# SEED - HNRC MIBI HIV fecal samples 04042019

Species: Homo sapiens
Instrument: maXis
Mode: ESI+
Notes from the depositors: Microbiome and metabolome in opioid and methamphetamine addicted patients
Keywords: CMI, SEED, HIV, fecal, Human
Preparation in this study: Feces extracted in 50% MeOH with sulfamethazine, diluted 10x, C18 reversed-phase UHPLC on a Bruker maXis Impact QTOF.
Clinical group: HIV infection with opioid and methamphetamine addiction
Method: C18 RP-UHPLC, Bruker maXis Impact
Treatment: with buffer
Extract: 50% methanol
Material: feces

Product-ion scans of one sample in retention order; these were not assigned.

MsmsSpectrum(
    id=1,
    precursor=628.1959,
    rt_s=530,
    peak_mz=[223.0653, 225.0438, 281.0533, 285.0094, 299.0627, 355.0710, 356.0696, 357.0675, 625.3946, 626.3951],
    i=[0.527, 0.295, 0.220, 0.399, 0.353, 1.000, 0.373, 0.237, 0.794, 0.384]
)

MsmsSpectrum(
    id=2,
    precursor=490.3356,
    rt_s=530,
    peak_mz=[165.0893, 208.0426, 209.0443, 472.3251, 473.3289, 474.3245, 475.3323, 490.3325],
    i=[0.017, 0.151, 0.039, 1.000, 0.419, 0.113, 0.030, 0.033]
)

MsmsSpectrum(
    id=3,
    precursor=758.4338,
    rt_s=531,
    peak_mz=[133.0890, 233.1900, 277.2191, 669.4154, 713.4457, 726.4415, 726.9439, 755.9551, 756.4520, 758.4340],
    i=[0.025, 0.042, 0.046, 0.023, 0.051, 0.078, 0.042, 0.047, 0.035, 1.000]
)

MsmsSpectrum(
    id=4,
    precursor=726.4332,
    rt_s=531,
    peak_mz=[121.0676, 233.1905, 277.2169, 407.2029, 451.2284, 495.2487, 667.4047, 713.4493, 724.4507, 726.4329],
    i=[0.041, 0.032, 0.055, 0.027, 0.028, 0.028, 0.029, 0.027, 0.027, 1.000]
)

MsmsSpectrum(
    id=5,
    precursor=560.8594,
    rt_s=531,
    peak_mz=[558.3466, 558.8386, 559.3588, 560.8563],
    i=[0.135, 0.085, 0.071, 1.000]
)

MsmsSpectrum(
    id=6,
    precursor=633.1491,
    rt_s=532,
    peak_mz=[165.0934, 224.0645, 233.1906, 277.2175, 355.0708, 356.0738, 357.0681, 630.3755, 630.8712, 633.1494],
    i=[0.054, 0.051, 0.082, 0.066, 0.153, 0.133, 0.180, 0.081, 0.107, 1.000]
)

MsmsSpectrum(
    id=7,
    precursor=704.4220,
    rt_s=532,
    peak_mz=[165.0918, 233.1906, 277.2170, 407.2018, 451.2276, 623.3722, 669.4258, 701.9379, 702.4435, 704.4232],
    i=[0.017, 0.046, 0.060, 0.026, 0.032, 0.018, 0.018, 0.022, 0.026, 1.000]
)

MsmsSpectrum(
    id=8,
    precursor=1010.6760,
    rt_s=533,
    peak_mz=[254.2114, 255.2130, 298.2375, 299.2375, 989.6959, 990.6923, 1006.6526, 1010.6747],
    i=[0.031, 0.020, 0.006, 0.007, 0.015, 0.012, 0.006, 1.000]
)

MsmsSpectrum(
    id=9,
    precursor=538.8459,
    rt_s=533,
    peak_mz=[80.9486, 133.0898, 233.1918, 256.2652, 282.2804, 309.2791, 398.3825, 536.3506, 537.3369, 538.8483],
    i=[0.026, 0.020, 0.040, 0.028, 0.085, 0.039, 0.020, 0.019, 1.000, 0.092]
)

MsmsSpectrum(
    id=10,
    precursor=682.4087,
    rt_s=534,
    peak_mz=[121.0642, 233.1900, 277.2123, 363.1809, 407.2043, 451.2247, 452.2356, 625.3884, 669.4124, 682.4073],
    i=[0.028, 0.030, 0.041, 0.014, 0.027, 0.028, 0.014, 0.020, 0.019, 1.000]
)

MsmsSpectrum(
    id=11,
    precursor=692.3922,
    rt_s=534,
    peak_mz=[147.0811, 233.1897, 277.2178, 537.3409, 625.3880, 660.9065, 669.4188, 689.9169, 690.4208, 692.3943],
    i=[0.018, 0.032, 0.040, 0.018, 0.029, 0.018, 0.054, 0.020, 0.021, 1.000]
)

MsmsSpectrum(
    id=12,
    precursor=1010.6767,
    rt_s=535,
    peak_mz=[133.0867, 233.1884, 254.2097, 255.2159, 298.2398, 780.4380, 989.6893, 990.7109, 991.6898, 1010.6750],
    i=[0.007, 0.008, 0.039, 0.023, 0.013, 0.008, 0.014, 0.012, 0.007, 1.000]
)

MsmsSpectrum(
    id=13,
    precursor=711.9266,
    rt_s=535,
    peak_mz=[147.0803, 233.1904, 277.2173, 306.2797, 536.5469, 625.3977, 669.4261, 682.4056, 682.9166, 711.9239],
    i=[0.292, 0.527, 0.488, 1.000, 0.400, 0.369, 0.310, 0.607, 0.371, 0.361]
)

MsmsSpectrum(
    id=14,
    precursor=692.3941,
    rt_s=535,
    peak_mz=[233.1884, 277.2153, 581.3657, 625.3899, 626.3958, 660.4046, 660.8981, 669.4211, 689.9089, 692.3942],
    i=[0.050, 0.045, 0.022, 0.035, 0.019, 0.028, 0.027, 0.070, 0.018, 1.000]
)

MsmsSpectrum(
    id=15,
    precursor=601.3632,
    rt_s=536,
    peak_mz=[89.0620, 121.0658, 165.0896, 184.8904, 233.1918, 277.2195, 289.1694, 352.2560, 355.2126, 601.3632],
    i=[0.007, 0.022, 0.012, 0.007, 0.027, 0.028, 0.009, 0.008, 0.012, 1.000]
)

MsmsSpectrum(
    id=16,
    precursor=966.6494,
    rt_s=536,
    peak_mz=[254.2128, 255.2155, 298.2395, 299.2406, 763.4885, 945.6663, 946.6750, 966.6489],
    i=[0.037, 0.017, 0.009, 0.006, 0.005, 0.014, 0.010, 1.000]
)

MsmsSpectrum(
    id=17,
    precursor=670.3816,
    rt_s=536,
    peak_mz=[121.0661, 147.0802, 233.1905, 277.2165, 537.3420, 581.3709, 625.3942, 626.3980, 638.3900, 670.3807],
    i=[0.018, 0.013, 0.044, 0.034, 0.017, 0.020, 0.032, 0.018, 0.016, 1.000]
)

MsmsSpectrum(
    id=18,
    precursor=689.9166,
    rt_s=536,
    peak_mz=[133.0864, 165.0903, 233.1885, 277.2167, 607.3828, 625.3885, 626.3918, 660.3974, 660.8973, 669.4221],
    i=[0.423, 0.370, 0.748, 0.675, 0.368, 1.000, 0.397, 0.726, 0.789, 0.546]
)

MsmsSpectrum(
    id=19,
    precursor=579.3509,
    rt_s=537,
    peak_mz=[89.0604, 121.0628, 165.0932, 166.0951, 233.1912, 234.1915, 277.2120, 447.2708, 559.3809, 579.3508],
    i=[0.012, 0.019, 0.011, 0.007, 0.016, 0.008, 0.010, 0.007, 0.006, 1.000]
)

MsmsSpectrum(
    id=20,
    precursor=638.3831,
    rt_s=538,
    peak_mz=[121.0672, 147.0827, 165.0912, 233.1897, 407.2052, 451.2259, 539.5242, 625.3954, 635.1423, 638.3829],
    i=[0.025, 0.017, 0.028, 0.029, 0.027, 0.021, 0.017, 0.034, 0.021, 1.000]
)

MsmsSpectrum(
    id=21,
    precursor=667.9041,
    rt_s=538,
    peak_mz=[133.0859, 147.0822, 233.1907, 240.2694, 277.2138, 282.2892, 581.3643, 599.4268, 625.3829, 626.4001],
    i=[0.342, 0.260, 1.000, 0.298, 0.296, 0.329, 0.413, 0.346, 0.354, 0.257]
)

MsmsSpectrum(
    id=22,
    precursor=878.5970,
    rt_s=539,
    peak_mz=[254.2123, 255.2150, 675.4536, 857.6158, 858.6182, 878.5975],
    i=[0.022, 0.013, 0.006, 0.007, 0.006, 1.000]
)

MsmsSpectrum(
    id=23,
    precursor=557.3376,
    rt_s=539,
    peak_mz=[121.0661, 147.0794, 149.0957, 223.0657, 233.1895, 277.2128, 284.8172, 505.2183, 551.3282, 557.3367],
    i=[0.014, 0.012, 0.014, 0.014, 0.024, 0.014, 0.016, 0.012, 0.016, 1.000]
)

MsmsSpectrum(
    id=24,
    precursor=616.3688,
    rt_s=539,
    peak_mz=[233.1880, 331.9534, 393.9744, 413.9773, 455.9903, 475.9946, 477.9867, 540.0079, 558.0196, 616.3690],
    i=[0.042, 0.028, 0.035, 0.035, 0.030, 0.054, 0.071, 0.110, 0.061, 1.000]
)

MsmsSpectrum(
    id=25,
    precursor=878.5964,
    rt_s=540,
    peak_mz=[254.2119, 255.2140, 298.2376, 675.4457, 857.6215, 878.5973],
    i=[0.022, 0.016, 0.007, 0.005, 0.005, 1.000]
)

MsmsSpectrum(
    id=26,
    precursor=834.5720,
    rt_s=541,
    peak_mz=[254.2124, 255.2146, 834.5703],
    i=[0.016, 0.009, 1.000]
)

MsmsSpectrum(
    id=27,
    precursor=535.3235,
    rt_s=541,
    peak_mz=[233.1829, 282.2791, 283.2932, 495.3024, 496.2993, 497.3079, 535.3230],
    i=[0.026, 0.071, 0.038, 0.101, 0.043, 0.027, 1.000]
)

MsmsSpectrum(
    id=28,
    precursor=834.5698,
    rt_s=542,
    peak_mz=[254.2118, 255.2150, 814.5916, 834.5703],
    i=[0.011, 0.010, 0.005, 1.000]
)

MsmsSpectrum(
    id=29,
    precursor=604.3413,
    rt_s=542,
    peak_mz=[121.0662, 233.1922, 277.2165, 334.2435, 449.2859, 493.3156, 537.3455, 581.3692, 582.3687, 604.3413],
    i=[0.019, 0.030, 0.021, 0.017, 0.016, 0.034, 0.041, 0.024, 0.025, 1.000]
)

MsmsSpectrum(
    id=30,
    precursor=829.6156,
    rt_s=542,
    peak_mz=[254.2119, 255.2146, 277.2177, 298.2394, 299.2425, 630.4216, 631.4273, 812.5879, 813.5958, 814.5968],
    i=[1.000, 0.166, 0.079, 0.229, 0.061, 0.192, 0.073, 0.365, 0.186, 0.059]
)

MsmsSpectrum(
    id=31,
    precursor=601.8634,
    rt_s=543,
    peak_mz=[133.0856, 233.1908, 277.2161, 334.2429, 449.2873, 493.3153, 493.3394, 537.3441, 563.3510, 581.3668],
    i=[0.428, 0.640, 0.494, 0.369, 0.827, 0.375, 0.423, 0.699, 0.539, 1.000]
)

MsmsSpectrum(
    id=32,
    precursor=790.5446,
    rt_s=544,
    peak_mz=[254.2122, 255.2155, 790.5446],
    i=[0.008, 0.007, 1.000]
)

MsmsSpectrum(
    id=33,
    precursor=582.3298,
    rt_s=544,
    peak_mz=[233.1901, 277.2179, 449.2880, 450.2939, 475.3070, 493.3216, 537.3391, 538.3515, 550.3480, 582.3293],
    i=[0.038, 0.019, 0.042, 0.019, 0.019, 0.042, 0.087, 0.021, 0.021, 1.000]
)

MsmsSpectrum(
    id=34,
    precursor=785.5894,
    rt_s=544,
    peak_mz=[254.2118, 255.2156, 277.2184, 298.2379, 299.2387, 586.3962, 587.3979, 656.4434, 768.5623, 769.5638],
    i=[1.000, 0.193, 0.056, 0.188, 0.040, 0.229, 0.075, 0.038, 0.321, 0.133]
)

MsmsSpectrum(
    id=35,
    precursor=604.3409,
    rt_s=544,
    peak_mz=[107.0873, 121.0641, 277.2176, 287.1460, 334.2439, 348.2606, 352.2488, 362.2746, 604.3423],
    i=[0.050, 0.045, 0.045, 0.045, 0.103, 0.050, 0.120, 0.059, 1.000]
)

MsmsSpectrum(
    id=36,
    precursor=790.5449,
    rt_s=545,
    peak_mz=[255.2141, 339.2904, 790.5449],
    i=[0.007, 0.009, 1.000]
)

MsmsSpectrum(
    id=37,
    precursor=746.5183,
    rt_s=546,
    peak_mz=[488.2828, 746.5184],
    i=[0.006, 1.000]
)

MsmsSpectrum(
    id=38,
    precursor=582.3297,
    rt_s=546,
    peak_mz=[164.9219, 493.3117, 558.0178, 582.3295],
    i=[0.114, 0.078, 0.058, 1.000]
)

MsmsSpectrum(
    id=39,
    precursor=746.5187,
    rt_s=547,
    peak_mz=[148.0038, 488.2783, 493.3153, 746.5183],
    i=[0.006, 0.007, 0.005, 1.000]
)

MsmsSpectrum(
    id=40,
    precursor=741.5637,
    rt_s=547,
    peak_mz=[254.2115, 255.2163, 298.2386, 306.2784, 308.2948, 488.2815, 542.3695, 543.3736, 724.5363, 725.5444],
    i=[1.000, 0.197, 0.154, 0.110, 0.083, 0.089, 0.227, 0.083, 0.244, 0.113]
)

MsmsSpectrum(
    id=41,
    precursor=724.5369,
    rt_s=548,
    peak_mz=[254.2120, 255.2153, 277.2186, 298.2397, 299.2416, 430.2479, 466.3000, 542.3661, 543.3674, 724.5451],
    i=[1.000, 0.179, 0.091, 0.321, 0.086, 0.082, 0.072, 0.398, 0.137, 0.164]
)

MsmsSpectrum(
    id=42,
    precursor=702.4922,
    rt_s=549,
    peak_mz=[449.2876, 702.4922],
    i=[0.007, 1.000]
)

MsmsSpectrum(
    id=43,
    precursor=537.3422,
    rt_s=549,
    peak_mz=[80.9496, 95.0870, 184.8890, 282.2815, 283.2806, 299.3078, 465.2604, 537.3385],
    i=[0.028, 0.017, 0.017, 0.114, 0.021, 0.030, 0.017, 1.000]
)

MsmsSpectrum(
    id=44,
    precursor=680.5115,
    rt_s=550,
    peak_mz=[142.9412, 254.2115, 255.2153, 298.2364, 386.2156, 498.3437, 499.3449, 538.5103, 568.3774, 680.5146],
    i=[0.076, 1.000, 0.169, 0.246, 0.084, 0.418, 0.141, 0.077, 0.071, 0.106]
)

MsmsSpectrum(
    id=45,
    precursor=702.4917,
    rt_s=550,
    peak_mz=[449.2875, 702.4922],
    i=[0.010, 1.000]
)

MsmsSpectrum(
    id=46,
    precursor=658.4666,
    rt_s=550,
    peak_mz=[405.2639, 474.3371, 658.4664],
    i=[0.012, 0.006, 1.000]
)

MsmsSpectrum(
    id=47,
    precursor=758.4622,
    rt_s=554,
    peak_mz=[271.1344, 285.1374, 401.1982, 415.1985, 600.3925, 601.3960, 628.3990, 629.4020, 730.4573, 758.4622],
    i=[0.125, 0.189, 0.079, 0.116, 0.133, 0.090, 0.223, 0.091, 0.081, 1.000]
)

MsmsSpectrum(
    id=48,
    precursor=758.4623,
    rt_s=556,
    peak_mz=[179.0872, 271.1350, 285.1370, 401.1968, 415.1981, 600.3951, 601.3946, 628.3990, 629.4037, 758.4630],
    i=[0.095, 0.146, 0.213, 0.112, 0.141, 0.164, 0.094, 0.279, 0.146, 1.000]
)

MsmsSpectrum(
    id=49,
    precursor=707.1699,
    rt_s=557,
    peak_mz=[223.0636, 225.0587, 299.0631, 300.0651, 355.0720, 356.0709, 357.0659, 359.0312, 361.0238, 707.1683],
    i=[0.056, 0.034, 0.037, 0.038, 0.073, 0.050, 0.122, 0.045, 0.036, 1.000]
)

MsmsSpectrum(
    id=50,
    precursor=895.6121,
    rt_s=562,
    peak_mz=[227.2026, 228.2052, 277.2212, 510.2624, 511.2690, 597.4833, 599.5098, 600.4785, 892.5545, 895.6115],
    i=[0.028, 0.020, 0.026, 0.022, 0.014, 0.032, 0.014, 0.013, 0.015, 1.000]
)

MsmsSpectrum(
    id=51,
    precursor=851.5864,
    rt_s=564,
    peak_mz=[227.1997, 228.2069, 321.2435, 428.4030, 588.5329, 792.5316, 793.5290, 848.6372, 848.7452, 851.5867],
    i=[0.048, 0.013, 0.006, 0.006, 0.006, 0.023, 0.009, 0.010, 0.006, 1.000]
)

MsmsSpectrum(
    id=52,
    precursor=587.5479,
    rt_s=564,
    peak_mz=[184.8899, 558.0184, 585.3885, 587.5492],
    i=[0.013, 0.024, 0.016, 1.000]
)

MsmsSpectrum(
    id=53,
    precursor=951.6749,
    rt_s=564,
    peak_mz=[308.3099, 309.2837, 310.2802, 792.5173, 899.6958, 900.7122, 947.7147, 948.7427, 951.6752],
    i=[0.025, 0.031, 0.052, 0.023, 0.038, 0.022, 0.026, 0.024, 1.000]
)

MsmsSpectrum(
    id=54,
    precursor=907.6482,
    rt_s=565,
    peak_mz=[277.2113, 309.2759, 310.2836, 311.2867, 353.3079, 766.5166, 904.7173, 905.6395, 905.6906, 907.6511],
    i=[0.009, 0.033, 0.045, 0.007, 0.007, 0.020, 0.009, 0.011, 0.010, 1.000]
)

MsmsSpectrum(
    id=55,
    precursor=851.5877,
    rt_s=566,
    peak_mz=[227.2020, 362.3101, 792.5066, 848.5720, 849.5667, 851.5894],
    i=[0.023, 0.022, 0.042, 0.031, 0.031, 1.000]
)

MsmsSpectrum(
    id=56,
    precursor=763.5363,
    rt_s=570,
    peak_mz=[227.2025, 228.2068, 339.2848, 464.2841, 466.2953, 510.2618, 760.4763, 761.4875, 761.5440, 763.5347],
    i=[0.011, 0.012, 0.007, 0.010, 0.008, 0.008, 0.010, 0.009, 0.007, 1.000]
)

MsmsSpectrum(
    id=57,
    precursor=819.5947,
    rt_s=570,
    peak_mz=[308.3118, 309.2874, 310.2812, 446.7179, 766.5147, 816.5767, 817.4905, 817.5916, 819.5957],
    i=[0.008, 0.015, 0.016, 0.005, 0.005, 0.005, 0.005, 0.006, 1.000]
)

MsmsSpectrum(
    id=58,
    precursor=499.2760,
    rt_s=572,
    peak_mz=[498.2783, 498.4358, 499.2754, 499.4350],
    i=[0.049, 0.195, 1.000, 0.062]
)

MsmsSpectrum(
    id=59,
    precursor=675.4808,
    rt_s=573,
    peak_mz=[227.1989, 228.2042, 357.2748, 538.5099, 675.4810],
    i=[0.006, 0.014, 0.006, 0.006, 1.000]
)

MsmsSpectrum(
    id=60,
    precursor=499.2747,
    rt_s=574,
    peak_mz=[184.8913, 499.2723],
    i=[0.096, 1.000]
)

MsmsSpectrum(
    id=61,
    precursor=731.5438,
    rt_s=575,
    peak_mz=[133.0915, 195.0029, 313.2705, 339.2964, 613.4250, 614.4211, 729.4152, 731.5435],
    i=[0.007, 0.009, 0.010, 0.006, 0.006, 0.006, 0.013, 1.000]
)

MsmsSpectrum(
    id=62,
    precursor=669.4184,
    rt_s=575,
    peak_mz=[203.1819, 227.2015, 228.2073, 240.2696, 282.2873, 311.2954, 667.4037, 669.4198],
    i=[0.014, 0.146, 0.019, 0.024, 0.015, 0.011, 0.013, 1.000]
)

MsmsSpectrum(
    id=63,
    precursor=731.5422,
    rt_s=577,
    peak_mz=[133.0845, 195.0036, 728.4787, 729.4696, 729.5250, 731.5436],
    i=[0.031, 0.037, 0.045, 0.041, 0.128, 1.000]
)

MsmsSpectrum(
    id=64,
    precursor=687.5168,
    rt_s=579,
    peak_mz=[149.1323, 245.2276, 342.7729, 668.3480, 685.4100, 685.4946, 687.5165],
    i=[0.019, 0.014, 0.014, 0.015, 0.018, 0.016, 1.000]
)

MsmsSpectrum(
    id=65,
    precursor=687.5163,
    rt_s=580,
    peak_mz=[282.2808, 381.2891, 668.3394, 685.3986, 685.4461, 687.5153],
    i=[0.043, 0.042, 0.052, 0.086, 0.101, 1.000]
)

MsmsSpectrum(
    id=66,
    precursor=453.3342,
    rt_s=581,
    peak_mz=[184.1347, 184.8904, 187.0371, 188.0416, 205.0512, 347.0523, 380.4232, 450.2914, 451.2970, 453.3332],
    i=[0.021, 0.042, 1.000, 0.091, 0.021, 0.020, 0.023, 0.200, 0.052, 0.135]
)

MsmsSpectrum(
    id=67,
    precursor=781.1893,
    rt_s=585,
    peak_mz=[149.0460, 223.0653, 268.2977, 299.0607, 343.0208, 355.0699, 356.0732, 357.0677, 361.0281, 781.1878],
    i=[0.059, 0.066, 0.054, 0.056, 0.056, 0.153, 0.143, 0.152, 0.055, 1.000]
)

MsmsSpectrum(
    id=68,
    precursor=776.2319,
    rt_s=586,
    peak_mz=[223.0648, 281.0505, 285.0080, 299.0627, 355.0710, 356.0712, 357.0666, 359.0310, 371.0999, 429.0897],
    i=[0.277, 0.230, 0.235, 0.313, 1.000, 0.339, 0.236, 0.323, 0.362, 0.288]
)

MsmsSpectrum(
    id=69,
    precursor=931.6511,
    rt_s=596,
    peak_mz=[165.0935, 269.2460, 307.2635, 308.2686, 493.3121, 873.7056, 927.6921, 928.7130, 929.6900, 931.6483],
    i=[0.011, 0.009, 0.033, 0.012, 0.009, 0.010, 0.013, 0.015, 0.008, 1.000]
)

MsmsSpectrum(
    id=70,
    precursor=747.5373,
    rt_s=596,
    peak_mz=[148.0021, 256.2346, 317.2086, 466.2955, 488.2876, 490.2856, 745.6107, 747.5381],
    i=[0.017, 0.026, 0.037, 0.024, 0.038, 0.026, 0.029, 1.000]
)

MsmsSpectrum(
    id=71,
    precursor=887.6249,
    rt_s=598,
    peak_mz=[233.1903, 269.2467, 307.2632, 308.2669, 883.6821, 884.6674, 885.6745, 887.6227],
    i=[0.005, 0.006, 0.021, 0.015, 0.011, 0.008, 0.006, 1.000]
)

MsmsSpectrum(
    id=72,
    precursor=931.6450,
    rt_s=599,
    peak_mz=[493.3236, 928.6968, 931.6501],
    i=[0.058, 0.043, 1.000]
)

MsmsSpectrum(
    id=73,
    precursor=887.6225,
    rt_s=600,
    peak_mz=[269.2482, 307.2646, 308.2630, 510.2674, 883.7281, 884.6827, 887.6232],
    i=[0.010, 0.019, 0.033, 0.012, 0.011, 0.010, 1.000]
)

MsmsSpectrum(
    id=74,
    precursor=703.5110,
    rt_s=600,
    peak_mz=[223.0638, 277.2158, 285.0077, 299.0611, 355.0687, 357.0669, 359.0305, 700.4927, 701.4964, 703.5107],
    i=[0.038, 0.038, 0.026, 0.053, 0.071, 0.026, 0.042, 0.108, 0.051, 1.000]
)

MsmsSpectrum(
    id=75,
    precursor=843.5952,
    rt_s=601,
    peak_mz=[269.2461, 307.2654, 308.2652, 677.5069, 840.6537, 843.5967],
    i=[0.014, 0.019, 0.016, 0.010, 0.007, 1.000]
)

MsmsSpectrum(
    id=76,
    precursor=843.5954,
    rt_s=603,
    peak_mz=[269.2491, 277.2241, 307.2690, 308.2690, 452.7499, 677.5193, 678.5170, 822.2453, 840.6552, 843.5962],
    i=[0.023, 0.017, 0.028, 0.025, 0.010, 0.014, 0.025, 0.012, 0.012, 1.000]
)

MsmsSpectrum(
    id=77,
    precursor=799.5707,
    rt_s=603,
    peak_mz=[269.2487, 307.2629, 308.2669, 796.6373, 799.5698],
    i=[0.014, 0.006, 0.011, 0.006, 1.000]
)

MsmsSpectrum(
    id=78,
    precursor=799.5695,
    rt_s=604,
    peak_mz=[307.2632, 308.2674, 309.2723, 796.5410, 799.5704],
    i=[0.016, 0.011, 0.006, 0.006, 1.000]
)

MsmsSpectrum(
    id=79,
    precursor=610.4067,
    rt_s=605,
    peak_mz=[309.2831, 355.0685, 607.5775, 610.4051],
    i=[0.080, 0.056, 0.094, 1.000]
)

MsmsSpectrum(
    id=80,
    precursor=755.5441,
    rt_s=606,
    peak_mz=[269.2445, 308.2688, 755.5444],
    i=[0.010, 0.006, 1.000]
)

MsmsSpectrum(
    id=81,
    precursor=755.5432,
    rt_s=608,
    peak_mz=[142.9500, 269.2452, 277.2165, 755.5432],
    i=[0.007, 0.009, 0.011, 1.000]
)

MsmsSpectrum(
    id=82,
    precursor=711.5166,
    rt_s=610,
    peak_mz=[709.6132, 711.5174],
    i=[0.009, 1.000]
)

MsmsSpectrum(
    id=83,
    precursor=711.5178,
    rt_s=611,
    peak_mz=[165.0932, 233.1885, 277.2143, 306.2834, 708.1772, 708.4877, 709.1686, 709.5049, 709.6124, 711.5186],
    i=[0.013, 0.008, 0.008, 0.006, 0.009, 0.006, 0.008, 0.010, 0.007, 1.000]
)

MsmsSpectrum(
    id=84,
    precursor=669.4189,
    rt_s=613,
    peak_mz=[377.2688, 555.3685, 667.4911, 669.4197],
    i=[0.022, 0.011, 1.000, 0.563]
)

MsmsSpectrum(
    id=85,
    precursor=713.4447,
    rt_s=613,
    peak_mz=[266.8548, 269.2445, 306.2800, 710.1627, 710.6583, 711.5182, 713.4444],
    i=[0.013, 0.018, 0.016, 0.015, 0.012, 0.498, 1.000]
)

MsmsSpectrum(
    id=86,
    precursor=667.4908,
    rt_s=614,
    peak_mz=[80.9478, 133.0876, 233.1920, 277.2144, 282.2880, 371.3654, 628.4926, 664.4368, 665.4764, 667.4907],
    i=[0.010, 0.010, 0.011, 0.016, 0.029, 0.010, 0.009, 0.011, 0.015, 1.000]
)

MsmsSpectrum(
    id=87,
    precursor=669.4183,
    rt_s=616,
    peak_mz=[240.2690, 282.2917, 311.2945, 371.3641, 629.3743, 667.4230, 667.4918, 669.4193],
    i=[0.012, 0.013, 0.008, 0.007, 0.016, 0.011, 0.262, 1.000]
)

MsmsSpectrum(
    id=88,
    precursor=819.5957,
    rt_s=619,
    peak_mz=[283.2628, 284.2679, 819.5960],
    i=[0.018, 0.009, 1.000]
)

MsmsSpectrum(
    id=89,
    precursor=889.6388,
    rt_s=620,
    peak_mz=[309.2771, 310.2818, 311.2862, 591.2604, 592.2620, 609.2682, 610.2684, 869.5656, 887.5654, 889.6381],
    i=[0.022, 0.019, 0.007, 0.062, 0.025, 0.028, 0.016, 0.007, 0.016, 1.000]
)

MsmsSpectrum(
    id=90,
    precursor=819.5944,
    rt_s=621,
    peak_mz=[283.2612, 309.2809, 310.2817, 816.5663, 817.5679, 819.5951],
    i=[0.030, 0.035, 0.012, 0.019, 0.016, 1.000]
)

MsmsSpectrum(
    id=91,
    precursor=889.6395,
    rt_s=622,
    peak_mz=[309.2788, 310.2814, 531.2289, 591.2621, 592.2680, 608.2539, 609.2714, 610.2811, 887.5723, 889.6369],
    i=[0.018, 0.042, 0.018, 0.089, 0.035, 0.014, 0.044, 0.014, 0.046, 1.000]
)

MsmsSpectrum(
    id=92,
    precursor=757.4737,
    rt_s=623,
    peak_mz=[283.2687, 284.2702, 754.5964, 755.3619, 755.5643, 757.4706],
    i=[0.034, 0.018, 0.027, 0.018, 0.023, 1.000]
)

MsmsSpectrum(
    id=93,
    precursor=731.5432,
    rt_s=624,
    peak_mz=[283.2616, 731.5425],
    i=[0.009, 1.000]
)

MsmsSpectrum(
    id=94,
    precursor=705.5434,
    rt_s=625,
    peak_mz=[323.2506, 324.2533, 325.2661, 360.0285, 375.2853, 377.3011, 421.2910, 423.3045, 573.5179, 705.5399],
    i=[0.438, 0.114, 0.259, 0.083, 0.213, 0.217, 0.144, 0.208, 0.365, 1.000]
)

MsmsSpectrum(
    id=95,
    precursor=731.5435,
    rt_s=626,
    peak_mz=[284.2689, 285.2701, 309.2773, 729.4188, 729.5833, 731.5435],
    i=[0.012, 0.006, 0.006, 0.007, 0.007, 1.000]
)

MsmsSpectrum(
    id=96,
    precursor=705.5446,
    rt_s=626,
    peak_mz=[323.2524, 325.2670, 375.2850, 377.2972, 421.2873, 423.3017, 573.5235, 574.5251, 659.5475, 705.5421],
    i=[0.262, 0.170, 0.122, 0.140, 0.208, 0.111, 0.369, 0.138, 0.108, 1.000]
)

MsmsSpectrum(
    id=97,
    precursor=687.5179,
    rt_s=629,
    peak_mz=[685.3853, 685.4404, 687.5174],
    i=[0.006, 0.011, 1.000]
)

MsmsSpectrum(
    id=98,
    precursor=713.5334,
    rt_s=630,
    peak_mz=[713.4467, 713.5333],
    i=[0.116, 1.000]
)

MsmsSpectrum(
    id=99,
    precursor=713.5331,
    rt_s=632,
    peak_mz=[713.4480, 713.5343],
    i=[0.188, 1.000]
)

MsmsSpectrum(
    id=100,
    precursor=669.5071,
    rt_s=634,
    peak_mz=[669.4198, 669.5079],
    i=[0.214, 1.000]
)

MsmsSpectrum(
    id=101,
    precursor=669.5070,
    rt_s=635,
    peak_mz=[557.3822, 669.5072],
    i=[0.005, 1.000]
)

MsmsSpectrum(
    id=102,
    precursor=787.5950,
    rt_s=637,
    peak_mz=[187.0373, 188.0391, 355.0807, 623.5589, 624.5600, 785.5833, 787.6004],
    i=[1.000, 0.079, 0.027, 0.062, 0.031, 0.117, 0.505]
)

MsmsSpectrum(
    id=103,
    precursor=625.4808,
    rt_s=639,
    peak_mz=[393.9720, 415.9706, 455.9889, 477.9910, 540.0061, 541.0114, 558.0187, 622.0282, 623.0321, 625.4814],
    i=[0.020, 0.021, 0.025, 0.054, 0.131, 0.022, 0.055, 1.000, 0.262, 0.773]
)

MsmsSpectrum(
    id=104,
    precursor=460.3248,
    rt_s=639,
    peak_mz=[158.9678, 194.0268, 195.0337, 457.3174, 458.3260, 460.3243],
    i=[0.025, 0.100, 0.040, 0.042, 0.036, 1.000]
)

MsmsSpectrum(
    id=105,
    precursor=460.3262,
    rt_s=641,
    peak_mz=[194.0286, 195.0323, 460.3249],
    i=[0.128, 0.096, 1.000]
)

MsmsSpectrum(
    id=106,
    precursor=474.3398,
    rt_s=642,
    peak_mz=[208.0448, 209.0513, 471.3333, 472.3264, 474.3400],
    i=[0.132, 0.062, 0.044, 0.051, 1.000]
)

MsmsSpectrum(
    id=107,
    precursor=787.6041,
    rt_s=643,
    peak_mz=[187.0370, 188.0385, 623.5504, 624.5591, 640.5085, 785.5800, 787.6000],
    i=[1.000, 0.067, 0.079, 0.030, 0.036, 0.050, 0.335]
)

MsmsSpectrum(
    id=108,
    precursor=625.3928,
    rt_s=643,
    peak_mz=[393.9710, 455.9902, 475.9974, 477.9896, 540.0050, 541.0125, 558.0126, 622.0292, 623.0315, 625.3920],
    i=[0.034, 0.028, 0.019, 0.051, 0.121, 0.030, 0.042, 1.000, 0.266, 0.895]
)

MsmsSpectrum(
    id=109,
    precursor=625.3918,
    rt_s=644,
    peak_mz=[413.9820, 455.9867, 475.9932, 477.9880, 540.0073, 541.0079, 558.0161, 622.0291, 623.0305, 625.3919],
    i=[0.036, 0.031, 0.027, 0.055, 0.137, 0.036, 0.028, 1.000, 0.249, 0.875]
)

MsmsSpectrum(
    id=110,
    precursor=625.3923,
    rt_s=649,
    peak_mz=[393.9722, 413.9770, 415.9750, 475.9921, 477.9918, 540.0060, 558.0234, 622.0293, 623.0326, 625.3927],
    i=[0.026, 0.027, 0.021, 0.026, 0.073, 0.132, 0.032, 1.000, 0.263, 0.918]
)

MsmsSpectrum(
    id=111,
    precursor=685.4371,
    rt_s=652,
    peak_mz=[685.4366, 685.5403],
    i=[1.000, 0.008]
)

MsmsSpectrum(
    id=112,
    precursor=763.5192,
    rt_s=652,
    peak_mz=[101.0716, 102.0781, 167.0694, 685.4579, 759.5766, 760.4808, 760.5790, 761.5894],
    i=[1.000, 0.086, 0.029, 0.034, 0.140, 0.055, 0.540, 0.186]
)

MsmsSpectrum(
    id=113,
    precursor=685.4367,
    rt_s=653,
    peak_mz=[685.4363, 685.5354],
    i=[1.000, 0.014]
)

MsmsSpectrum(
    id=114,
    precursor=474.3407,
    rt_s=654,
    peak_mz=[208.0442, 209.0491, 210.0440, 471.3322, 472.3343, 474.3417],
    i=[0.148, 0.054, 0.023, 0.013, 0.010, 1.000]
)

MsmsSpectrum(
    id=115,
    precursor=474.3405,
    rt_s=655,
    peak_mz=[208.0437, 209.0503, 210.0440, 471.3310, 474.3402],
    i=[0.138, 0.051, 0.008, 0.006, 1.000]
)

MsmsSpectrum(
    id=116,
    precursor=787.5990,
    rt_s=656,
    peak_mz=[124.0883, 187.0368, 188.0401, 205.0476, 357.2823, 623.5503, 624.5507, 731.5153, 785.5763, 787.5994],
    i=[0.118, 1.000, 0.134, 0.065, 0.021, 0.120, 0.045, 0.032, 0.030, 0.594]
)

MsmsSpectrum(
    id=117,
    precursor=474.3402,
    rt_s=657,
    peak_mz=[208.0432, 209.0491, 210.0525, 474.3401],
    i=[0.156, 0.081, 0.010, 1.000]
)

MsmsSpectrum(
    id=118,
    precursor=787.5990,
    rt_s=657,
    peak_mz=[124.0891, 125.0837, 187.0376, 188.0412, 205.0471, 623.5534, 624.5532, 731.5295, 785.5757, 787.6019],
    i=[0.086, 0.022, 1.000, 0.121, 0.028, 0.077, 0.044, 0.029, 0.027, 0.460]
)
